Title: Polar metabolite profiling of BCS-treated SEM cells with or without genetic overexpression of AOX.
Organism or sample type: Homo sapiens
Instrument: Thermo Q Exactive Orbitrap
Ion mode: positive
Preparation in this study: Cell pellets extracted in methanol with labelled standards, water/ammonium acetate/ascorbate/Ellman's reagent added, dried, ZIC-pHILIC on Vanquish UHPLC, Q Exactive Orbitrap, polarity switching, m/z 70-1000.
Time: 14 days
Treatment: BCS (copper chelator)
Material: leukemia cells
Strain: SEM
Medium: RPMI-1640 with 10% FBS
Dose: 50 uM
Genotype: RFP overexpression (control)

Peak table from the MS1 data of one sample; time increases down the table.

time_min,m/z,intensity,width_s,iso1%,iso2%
8.81,279.092,4.8e4,26,-,-
8.81,388.252,4.6e4,29,-,-
8.81,179.063,4.5e4,24,-,-
8.81,230.174,3.4e4,26,-,-
8.84,366.130,1.0e5,9,-,-
8.84,461.357,7.1e4,32,-,-
8.84,454.036,6.5e4,30,-,-
8.84,115.123,6.4e4,35,-,-
8.84,210.042,6.1e4,10,-,-
8.84,97.991,5.8e4,27,-,-
8.84,143.154,5.7e4,30,-,-
8.84,139.018,5.2e4,27,-,-
8.84,159.157,4.8e4,13,-,-
8.84,87.044,4.4e4,10,-,-
8.84,71.085,3.8e4,10,-,-
8.84,708.504,3.7e4,27,-,-
8.86,409.087,3.3e5,16,-,-
8.86,427.097,3.0e5,19,-,-
8.86,123.040,1.8e5,32,-,-
8.86,358.070,1.8e5,13,-,-
8.86,135.095,1.6e5,13,-,-
8.86,132.081,1.3e5,10,-,-
8.86,332.145,1.2e5,16,-,-
8.86,158.165,7.2e4,12,-,-
8.86,374.050,6.9e4,16,-,-
8.86,295.210,6.3e4,30,-,-
8.86,665.162,5.9e4,6,-,-
8.86,138.091,5.9e4,33,-,-
8.86,323.107,5.4e4,10,-,-
8.86,274.273,5.3e4,27,-,-
8.86,317.180,4.6e4,7,-,-
8.86,133.101,3.7e4,10,-,-
8.86,110.060,3.5e4,17,-,-
8.89,280.091,4.2e5,9,-,-
8.89,124.999,2.5e5,6,-,-
8.89,132.072,2.5e5,9,-,-
8.89,133.073,1.8e5,9,-,-
8.89,362.082,1.6e5,7,-,-
8.89,284.105,1.3e5,7,-,-
8.89,375.196,1.2e5,10,-,-
